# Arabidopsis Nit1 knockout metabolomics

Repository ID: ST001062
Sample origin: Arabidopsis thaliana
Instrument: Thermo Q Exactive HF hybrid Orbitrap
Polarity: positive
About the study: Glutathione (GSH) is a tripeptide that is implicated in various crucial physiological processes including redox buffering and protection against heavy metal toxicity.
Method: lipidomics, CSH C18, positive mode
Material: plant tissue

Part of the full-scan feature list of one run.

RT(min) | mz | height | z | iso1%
1.70 | 149.0235 | 4.3e6 | - | -
1.70 | 692.4507 | 1.4e6 | 1 | 35
1.71 | 660.4244 | 1.6e6 | 1 | 39
1.71 | 156.1133 | 5.5e5 | - | -
1.71 | 127.5864 | 7.1e5 | - | -
1.71 | 590.2968 | 6.4e5 | 1 | 28
1.71 | 548.3119 | 5.6e5 | 1 | 26
1.71 | 127.5894 | 4.4e5 | - | -
1.72 | 600.3260 | 6.0e5 | 1 | 39
1.75 | 174.1280 | 4.5e6 | 1 | 12
1.76 | 326.3785 | 5.2e5 | - | -
1.77 | 149.0235 | 4.1e6 | - | -
1.77 | 718.4666 | 7.0e5 | 1 | 43
1.78 | 674.4403 | 6.2e5 | 1 | 40
1.78 | 786.4925 | 5.2e5 | 1 | 52
1.81 | 149.0235 | 4.5e6 | - | -
1.83 | 376.2486 | 1.8e6 | 1 | 27
1.83 | 353.1728 | 1.7e6 | 1 | 27
1.83 | 676.4195 | 5.8e5 | 1 | 36
1.83 | 150.0269 | 5.7e5 | - | -
1.83 | 401.2842 | 5.5e5 | 1 | 28
1.84 | 251.0470 | 9.4e5 | - | -
1.87 | 133.1009 | 7.6e5 | - | -
1.88 | 275.2585 | 4.9e5 | - | -
1.88 | 125.5766 | 3.0e6 | - | -
1.88 | 516.3329 | 9.9e5 | 1 | 33
1.88 | 125.8273 | 9.5e5 | - | -
1.88 | 336.3116 | 7.5e5 | - | -
1.88 | 149.0968 | 6.9e5 | - | -
1.88 | 380.3369 | 6.6e5 | - | -
1.88 | 565.2306 | 5.0e5 | - | -
1.88 | 336.3261 | 4.8e5 | - | -
1.88 | 292.2849 | 4.5e5 | - | -
1.89 | 529.3278 | 4.6e6 | - | -
1.89 | 553.3279 | 3.6e6 | 1 | 31
1.89 | 986.5999 | 3.2e6 | 1 | 65
1.89 | 189.1123 | 2.4e6 | 1 | 9
1.89 | 133.1013 | 2.0e6 | 1 | 13
1.89 | 125.5796 | 1.9e6 | - | -
1.89 | 586.4116 | 1.5e6 | 1 | 31
1.89 | 558.3797 | 1.2e6 | 1 | 35
1.89 | 171.1017 | 1.1e6 | - | -
1.89 | 121.3200 | 1.1e6 | - | -
1.89 | 467.2792 | 1.1e6 | 1 | 31
1.89 | 572.3581 | 1.1e6 | 1 | 27
1.89 | 132.5843 | 1.0e6 | - | -
1.89 | 1007.5287 | 8.6e5 | 1 | 64
1.89 | 351.1805 | 8.1e5 | - | -
1.89 | 121.3229 | 7.2e5 | - | -
1.89 | 666.4358 | 7.1e5 | - | -
1.89 | 132.5875 | 6.8e5 | - | -
1.89 | 435.2891 | 6.4e5 | - | -
1.89 | 544.3639 | 6.0e5 | 1 | 52
1.89 | 125.8304 | 5.8e5 | - | -
1.89 | 670.3406 | 5.6e5 | 1 | 49
1.89 | 319.1909 | 5.2e5 | - | -
1.96 | 574.4111 | 3.0e6 | 1 | 37
1.96 | 579.3662 | 2.5e6 | 1 | 41
1.96 | 602.4432 | 1.6e6 | 1 | 42
1.96 | 479.3524 | 8.6e5 | 1 | 35
1.96 | 539.3737 | 6.4e5 | 1 | 34
1.97 | 820.4751 | 4.7e5 | 1 | 35
1.98 | 986.5999 | 1.9e6 | 1 | 66
1.98 | 529.3277 | 1.2e6 | - | -
1.98 | 149.0962 | 7.4e5 | - | -
1.98 | 572.3953 | 5.9e5 | - | -
1.98 | 121.3200 | 4.8e5 | - | -
1.99 | 337.2012 | 3.3e6 | 1 | 22
1.99 | 189.1123 | 1.1e6 | - | -
1.99 | 133.1013 | 5.9e5 | 1 | 9
1.99 | 565.2307 | 5.3e5 | 1 | 35
1.99 | 575.2604 | 4.6e5 | 1 | 29
2.00 | 285.2216 | 1.4e6 | 1 | 18
2.00 | 352.3213 | 8.8e5 | 1 | 29
2.00 | 786.4925 | 8.1e5 | 1 | 49
2.00 | 1007.5295 | 6.2e5 | 1 | 62
2.00 | 303.2322 | 5.4e5 | 1 | 28
2.03 | 439.3575 | 1.2e6 | 1 | 39
2.03 | 146.0636 | 5.6e5 | - | -
2.03 | 502.4260 | 4.4e5 | 1 | 33
2.04 | 756.4453 | 6.3e5 | 1 | 52
2.04 | 259.2059 | 2.4e6 | 1 | 20
2.05 | 500.3015 | 4.6e5 | 1 | 51
2.06 | 623.4079 | 4.4e6 | 1 | 43
2.06 | 163.1330 | 1.4e6 | - | -
2.06 | 618.4248 | 5.0e5 | 1 | 40
2.07 | 704.4873 | 4.3e6 | 1 | 42
2.07 | 502.3169 | 3.0e6 | 1 | 34
2.07 | 437.3418 | 4.6e5 | 1 | 36
2.09 | 337.2013 | 6.0e5 | 1 | 24
2.10 | 479.3526 | 2.4e6 | 1 | 34
2.10 | 537.3558 | 1.9e6 | 1 | 44
2.10 | 560.4321 | 5.0e5 | 1 | 41
2.11 | 255.2320 | 1.0e6 | 1 | 21
2.11 | 379.2384 | 8.5e5 | 1 | 29
2.11 | 524.3718 | 5.9e5 | 1 | 32
2.12 | 407.2697 | 4.7e5 | 1 | 25
2.14 | 377.2667 | 2.9e6 | 1 | 22
2.15 | 141.0006 | 3.2e6 | 1 | 7
2.15 | 372.3113 | 1.2e6 | 1 | 23
2.15 | 360.3629 | 7.0e5 | 1 | 34
2.15 | 355.2848 | 4.8e5 | 1 | 25
2.15 | 214.0742 | 4.4e5 | - | -
2.16 | 163.1330 | 1.4e6 | - | -
2.17 | 662.4402 | 3.2e6 | 1 | 39
2.17 | 684.4223 | 9.0e5 | 1 | 40
2.17 | 706.4040 | 5.7e5 | 1 | 37
2.17 | 530.3128 | 6.9e5 | 1 | 37
2.18 | 565.4048 | 2.8e6 | 1 | 44
2.19 | 181.1225 | 1.5e6 | 1 | 15
2.20 | 544.3268 | 5.0e5 | 1 | 46
2.21 | 530.3484 | 3.4e6 | 1 | 36
2.21 | 991.5559 | 8.9e5 | 1 | 48
2.21 | 337.2013 | 8.3e5 | 1 | 17
2.21 | 523.2462 | 6.9e5 | 1 | 29
2.23 | 720.4823 | 1.2e6 | 1 | 42
2.26 | 163.1330 | 1.4e6 | - | -
2.27 | 650.4401 | 9.1e5 | 1 | 41
2.27 | 482.4057 | 7.2e5 | 1 | 24
2.27 | 325.2208 | 4.5e5 | - | -
2.27 | 544.3276 | 3.2e6 | 1 | 33
2.27 | 260.2377 | 8.1e5 | 1 | 19
2.27 | 646.4842 | 7.8e5 | 1 | 45
2.27 | 572.3593 | 6.0e5 | 1 | 34
2.27 | 639.3785 | 4.9e5 | 1 | 50
2.27 | 527.3010 | 4.6e5 | 1 | 38
2.27 | 681.3670 | 4.5e5 | 1 | 38
2.28 | 181.1225 | 2.4e6 | 1 | 11
2.28 | 599.4104 | 1.2e6 | - | -
2.28 | 438.3793 | 7.5e5 | 1 | 33
2.28 | 801.4770 | 6.2e5 | 1 | 49
2.28 | 427.3034 | 6.1e5 | 1 | 21
2.30 | 256.2638 | 3.5e6 | 1 | 16
2.30 | 394.3533 | 6.2e5 | 1 | 29
2.31 | 141.0006 | 3.2e6 | - | -
2.31 | 350.3269 | 5.3e5 | 1 | 20
2.31 | 507.2724 | 4.1e6 | 1 | 31
2.31 | 678.4356 | 1.3e6 | 1 | 40
2.31 | 502.3169 | 9.0e5 | 1 | 31
2.31 | 387.2798 | 7.5e5 | 1 | 25
2.32 | 530.3486 | 2.2e6 | 1 | 32
2.32 | 131.1625 | 4.9e5 | - | -
2.33 | 420.3324 | 1.1e6 | 1 | 29
2.33 | 814.5238 | 8.3e5 | 1 | 48
2.35 | 301.1413 | 2.5e6 | 1 | 18
2.37 | 702.4717 | 6.1e5 | 1 | 37
2.38 | 424.2639 | 1.3e6 | 1 | 39
2.40 | 181.1225 | 4.5e6 | 1 | 11
2.40 | 599.4106 | 2.3e6 | - | -
2.40 | 617.4206 | 1.2e6 | 1 | 48
2.40 | 283.2059 | 1.1e6 | 2 | 34
2.40 | 315.2898 | 1.0e6 | 1 | 23
2.40 | 360.3476 | 9.8e5 | 1 | 18
2.40 | 563.2662 | 9.4e5 | 1 | 27
2.40 | 150.3535 | 7.7e5 | - | -
2.40 | 265.2528 | 7.1e5 | 1 | 22
2.40 | 681.3668 | 6.6e5 | 1 | 38
2.40 | 923.6174 | 6.2e5 | 2 | 158
2.40 | 150.3574 | 5.1e5 | - | -
2.40 | 354.3371 | 5.1e5 | 1 | 25
2.40 | 332.3163 | 4.7e5 | - | -
2.40 | 645.4167 | 4.6e5 | - | -
2.41 | 772.4770 | 1.6e6 | 1 | 39
2.41 | 337.2718 | 6.0e5 | - | -
2.41 | 794.4595 | 4.6e5 | 1 | 43
2.41 | 822.4903 | 1.6e6 | 1 | 47
2.41 | 146.0636 | 5.8e5 | - | -
2.43 | 497.3632 | 1.1e6 | 1 | 39
2.44 | 433.3106 | 4.7e5 | 1 | 38
2.44 | 415.3000 | 2.2e6 | 1 | 32
2.46 | 330.3007 | 8.0e5 | 1 | 25
2.47 | 313.2741 | 1.1e6 | 1 | 24
2.47 | 358.3320 | 4.3e5 | 1 | 28
2.47 | 284.3315 | 2.3e6 | 1 | 19
2.48 | 680.4873 | 2.7e6 | 1 | 42
2.48 | 430.3896 | 6.2e5 | 1 | 32
2.48 | 131.1625 | 5.1e5 | - | -
2.49 | 1064.0953 | 5.9e5 | - | -
2.50 | 282.2795 | 6.2e5 | 1 | 15
2.51 | 354.3371 | 2.6e6 | 1 | 22
2.51 | 758.4612 | 1.9e6 | 1 | 46
2.51 | 376.3190 | 1.1e6 | - | -
2.51 | 654.3327 | 1.1e6 | 1 | 35
2.51 | 399.3950 | 8.8e5 | 1 | 32
2.51 | 682.3645 | 5.1e5 | 1 | 41
2.52 | 513.3581 | 1.6e6 | 1 | 33
2.53 | 565.4047 | 1.4e6 | - | -
2.53 | 535.3401 | 7.5e5 | 1 | 40
2.53 | 848.5062 | 6.8e5 | 1 | 48
2.56 | 336.3263 | 7.6e5 | 1 | 27
2.56 | 270.2794 | 5.5e5 | 1 | 17
2.56 | 1063.8447 | 5.3e5 | 2 | 107
2.57 | 558.3433 | 7.7e5 | 1 | 37
2.57 | 415.2370 | 6.0e5 | 1 | 23
2.57 | 483.2250 | 4.5e5 | 1 | 22
2.58 | 481.3681 | 1.1e6 | 1 | 37
2.58 | 683.5442 | 1.1e6 | 1 | 39
2.58 | 421.2544 | 6.6e5 | 1 | 22
2.58 | 421.3469 | 5.8e5 | 1 | 43
2.58 | 745.5152 | 5.3e5 | 1 | 36
2.58 | 802.5233 | 4.4e5 | 1 | 41
2.59 | 348.3113 | 3.6e6 | 1 | 21
2.59 | 313.2739 | 1.3e6 | 1 | 21
2.61 | 660.4220 | 2.2e6 | 1 | 39
2.61 | 682.4032 | 8.8e5 | 1 | 45
2.61 | 617.4206 | 5.4e5 | 1 | 54
2.61 | 674.4638 | 4.2e6 | 1 | 44
2.61 | 695.3932 | 1.0e6 | 1 | 46
2.61 | 639.4042 | 5.8e5 | 1 | 40
2.61 | 285.2217 | 4.7e5 | 1 | 27
2.62 | 600.4180 | 4.0e6 | - | -
2.62 | 150.3535 | 8.2e5 | - | -
2.62 | 585.4222 | 6.5e5 | 1 | 23
2.62 | 702.4968 | 6.0e5 | 1 | 44
2.62 | 150.3574 | 5.8e5 | - | -
2.62 | 799.4621 | 5.0e5 | 1 | 42
2.64 | 163.1330 | 1.4e6 | - | -
2.64 | 828.4406 | 6.1e5 | 1 | 55
2.65 | 584.4188 | 2.6e6 | - | -
2.65 | 806.4590 | 1.4e6 | 1 | 39
2.65 | 696.4822 | 1.3e6 | 1 | 46
2.66 | 554.3851 | 8.5e5 | 1 | 32
2.66 | 565.4047 | 6.0e5 | - | -
2.67 | 484.3064 | 3.5e6 | 1 | 32
2.67 | 783.4666 | 6.7e5 | - | -
2.70 | 457.3294 | 5.5e5 | 1 | 32
2.70 | 187.0577 | 4.5e5 | 1 | 18
2.71 | 325.2208 | 5.1e5 | 1 | 9
2.71 | 282.2219 | 5.1e5 | 1 | 25
2.71 | 419.2776 | 4.9e5 | 1 | 27
2.71 | 467.2799 | 2.9e6 | 1 | 33
2.71 | 319.1909 | 1.7e6 | 1 | 14
2.71 | 512.3380 | 1.4e6 | 1 | 32
2.71 | 489.2618 | 1.4e6 | 1 | 32
2.73 | 548.3148 | 1.4e6 | 1 | 40
2.73 | 590.3618 | 6.8e5 | 1 | 39
2.74 | 503.2565 | 2.7e6 | 1 | 32
2.74 | 790.5240 | 4.4e5 | 1 | 43
2.75 | 654.4351 | 2.7e6 | 1 | 37
2.75 | 676.4172 | 9.5e5 | 1 | 44
2.78 | 624.4113 | 8.0e5 | - | -
2.78 | 379.2825 | 6.7e5 | 1 | 24
2.78 | 520.3693 | 4.3e5 | 1 | 33
2.82 | 599.4104 | 4.1e6 | - | -
2.83 | 270.2431 | 3.7e6 | 1 | 16
2.83 | 748.4769 | 2.5e6 | 1 | 45
2.83 | 244.1911 | 1.2e6 | 1 | 16
2.83 | 208.1700 | 9.3e5 | 1 | 12
2.83 | 227.2120 | 9.2e5 | - | -
2.83 | 473.4321 | 9.2e5 | 1 | 36
2.83 | 430.3645 | 8.2e5 | 1 | 34
2.83 | 209.1540 | 6.9e5 | - | -
2.83 | 770.4593 | 6.9e5 | 1 | 44
2.83 | 250.1781 | 6.8e5 | 1 | 12
2.83 | 193.1589 | 5.1e5 | - | -
2.83 | 211.1697 | 5.1e5 | - | -
2.84 | 572.3598 | 4.3e5 | 1 | 36
2.87 | 776.5084 | 1.1e6 | 1 | 46
2.87 | 1060.0968 | 1.1e6 | - | -
2.87 | 379.2824 | 1.1e6 | 1 | 17
2.87 | 567.4206 | 1.1e6 | 1 | 54
2.87 | 1059.8463 | 8.6e5 | 2 | 101
2.87 | 150.3536 | 8.2e5 | - | -
2.87 | 150.3575 | 5.7e5 | - | -
2.87 | 565.4045 | 4.9e5 | 1 | 49
2.87 | 491.3520 | 4.6e5 | - | -
2.88 | 467.2798 | 4.8e6 | 1 | 31
2.88 | 319.1909 | 2.7e6 | 1 | 22
2.88 | 489.2618 | 2.1e6 | 1 | 30
2.88 | 512.3379 | 1.4e6 | 1 | 33
2.88 | 181.1225 | 7.2e5 | - | -
2.88 | 1060.5978 | 5.9e5 | - | -
2.88 | 783.4667 | 5.9e5 | 1 | 45
2.89 | 786.4857 | 2.0e6 | 1 | 27
2.89 | 824.5452 | 1.8e6 | 1 | 47
2.89 | 636.4244 | 9.3e5 | 1 | 36
2.90 | 214.1021 | 1.3e6 | - | -
2.90 | 214.0743 | 5.0e5 | - | -
2.91 | 324.2173 | 2.6e6 | - | -
2.91 | 623.4080 | 2.0e6 | - | -
2.92 | 801.4776 | 3.0e6 | 1 | 47
2.92 | 796.5214 | 1.7e6 | 1 | 52
2.92 | 503.2565 | 9.7e5 | 1 | 30
2.92 | 1071.6398 | 6.9e5 | 1 | 82
2.92 | 1066.6841 | 4.6e5 | 1 | 60
2.93 | 301.1414 | 3.1e6 | - | -
2.93 | 802.5242 | 8.7e5 | 1 | 44
2.93 | 760.4769 | 6.1e5 | 1 | 44
2.95 | 326.3057 | 1.1e6 | 1 | 21
2.95 | 439.3577 | 5.3e5 | 1 | 46
2.95 | 518.3694 | 5.0e5 | 1 | 27
2.95 | 716.4862 | 4.6e5 | 1 | 36
2.96 | 467.2799 | 7.1e5 | - | -
2.96 | 734.4617 | 5.6e5 | - | -
2.96 | 300.2902 | 4.4e5 | - | -
2.96 | 283.2635 | 1.9e6 | 1 | 18
2.96 | 850.5218 | 1.9e6 | 1 | 51
2.96 | 794.5343 | 1.5e6 | 1 | 42
2.96 | 599.4101 | 1.4e6 | - | -
2.96 | 778.5111 | 1.1e6 | 1 | 43
2.96 | 150.3536 | 9.8e5 | - | -
2.96 | 181.1225 | 8.8e5 | - | -
2.96 | 544.3641 | 8.0e5 | - | -
2.96 | 150.3575 | 6.5e5 | - | -
2.96 | 491.3522 | 5.2e5 | 1 | 34
2.96 | 150.6044 | 4.5e5 | - | -
2.97 | 226.1805 | 4.8e6 | 1 | 11
2.97 | 431.3848 | 4.3e6 | 1 | 25
2.97 | 270.2431 | 3.5e6 | 1 | 17
2.97 | 473.4321 | 8.8e5 | 1 | 30
2.97 | 430.3646 | 8.7e5 | 1 | 26
2.97 | 211.1697 | 7.2e5 | - | -
2.97 | 193.1590 | 6.8e5 | - | -
2.97 | 209.1541 | 6.6e5 | - | -
2.97 | 227.2120 | 6.6e5 | - | -
2.97 | 208.1700 | 6.4e5 | - | -
2.97 | 250.1782 | 5.3e5 | - | -
2.97 | 175.1484 | 4.4e5 | - | -
2.98 | 408.3090 | 3.7e6 | 1 | 25
2.98 | 270.2796 | 7.2e5 | - | -
2.99 | 310.3109 | 5.6e5 | - | -
3.00 | 345.3004 | 3.7e6 | 1 | 22
3.00 | 1154.0043 | 3.2e6 | 3 | 240
3.00 | 362.3270 | 2.6e6 | 1 | 25
3.00 | 796.5213 | 2.1e6 | 1 | 46
3.00 | 327.2898 | 9.2e5 | 1 | 17
3.00 | 975.5659 | 9.2e5 | 1 | 52
3.00 | 711.5760 | 7.7e5 | 1 | 51
3.00 | 435.2702 | 7.1e5 | 1 | 24
3.00 | 1161.3326 | 6.1e5 | 3 | 204
3.01 | 801.4777 | 3.4e6 | 1 | 45
3.01 | 810.5293 | 1.8e6 | 1 | 45
3.01 | 792.5192 | 1.4e6 | 1 | 46
3.01 | 991.5618 | 1.1e6 | 1 | 55
3.01 | 986.6061 | 9.6e5 | 1 | 57
3.01 | 503.2569 | 8.6e5 | 1 | 36
3.01 | 284.2951 | 5.8e5 | 1 | 25
3.03 | 845.5034 | 1.3e6 | 1 | 52
3.03 | 544.3640 | 1.2e6 | 1 | 39
3.03 | 783.4668 | 4.2e6 | 1 | 47
3.03 | 830.4568 | 1.6e6 | 1 | 54
3.03 | 973.5510 | 1.0e6 | 1 | 56
3.03 | 778.5107 | 7.3e5 | 1 | 52
3.03 | 715.4041 | 5.5e5 | 1 | 50
3.03 | 840.5474 | 5.2e5 | - | -
3.04 | 699.4669 | 5.2e5 | 1 | 35
3.05 | 748.4767 | 6.5e5 | 1 | 33
3.05 | 1059.5904 | 4.9e5 | - | -
3.05 | 586.3747 | 4.5e5 | - | -
3.06 | 918.6614 | 4.4e5 | 2 | 112
3.07 | 467.2798 | 1.4e6 | 1 | 26
3.07 | 181.1224 | 6.4e5 | - | -
3.07 | 150.3535 | 4.6e5 | - | -
3.08 | 1076.9013 | 4.3e6 | 3 | 209
3.08 | 1084.2310 | 8.3e5 | 3 | 135
3.09 | 311.2372 | 2.4e6 | 1 | 25
3.09 | 1082.5734 | 6.5e5 | 3 | 220
3.09 | 780.5267 | 1.4e6 | 1 | 55
3.09 | 854.5556 | 6.2e5 | 1 | 48
3.09 | 607.2925 | 4.7e5 | - | -
3.10 | 599.4104 | 1.6e6 | - | -
3.10 | 450.3795 | 9.3e5 | 1 | 27
3.11 | 455.3350 | 3.4e6 | 1 | 28
3.11 | 379.2636 | 2.1e6 | 1 | 24
3.11 | 363.2688 | 8.3e5 | 1 | 22
3.11 | 790.5603 | 4.6e5 | - | -
3.11 | 340.3944 | 4.5e5 | - | -
3.11 | 302.1448 | 6.0e5 | - | -
3.12 | 437.3423 | 8.0e5 | 1 | 32
3.14 | 441.3944 | 7.7e5 | - | -
3.14 | 481.3863 | 5.8e5 | - | -
3.14 | 1060.8481 | 5.4e5 | - | -
3.14 | 341.2691 | 5.3e5 | - | -
3.14 | 567.4206 | 1.8e6 | 1 | 46
3.14 | 479.2517 | 1.6e6 | 1 | 31
3.14 | 754.4661 | 1.5e6 | 1 | 42
3.14 | 788.5440 | 1.0e6 | 1 | 43
3.14 | 812.5055 | 8.2e5 | 1 | 51
3.14 | 405.3194 | 6.9e5 | - | -
3.14 | 636.4482 | 6.1e5 | 1 | 44
3.14 | 641.4032 | 5.5e5 | - | -
3.14 | 814.5565 | 4.9e5 | 1 | 41
3.15 | 708.5190 | 5.2e5 | - | -
3.15 | 770.5343 | 5.0e5 | 1 | 46
3.15 | 811.4968 | 4.7e5 | - | -
3.16 | 444.3688 | 2.9e6 | 1 | 41
3.16 | 422.2833 | 5.2e5 | - | -
3.17 | 819.5971 | 5.1e6 | 1 | 47
3.17 | 600.4178 | 4.8e6 | - | -
3.17 | 437.2668 | 4.3e6 | 1 | 20
3.17 | 783.4669 | 2.0e6 | 1 | 65
3.17 | 485.3609 | 1.7e6 | 1 | 43
3.17 | 624.4113 | 1.0e6 | - | -
3.17 | 808.5505 | 6.7e5 | 1 | 40
3.17 | 786.5289 | 6.7e5 | 1 | 43
3.17 | 778.5089 | 6.1e5 | 1 | 48
3.17 | 463.3790 | 6.1e5 | - | -
3.17 | 483.2634 | 4.9e5 | - | -
3.17 | 140.0684 | 4.8e5 | - | -
3.17 | 1148.6732 | 2.4e6 | 3 | 177
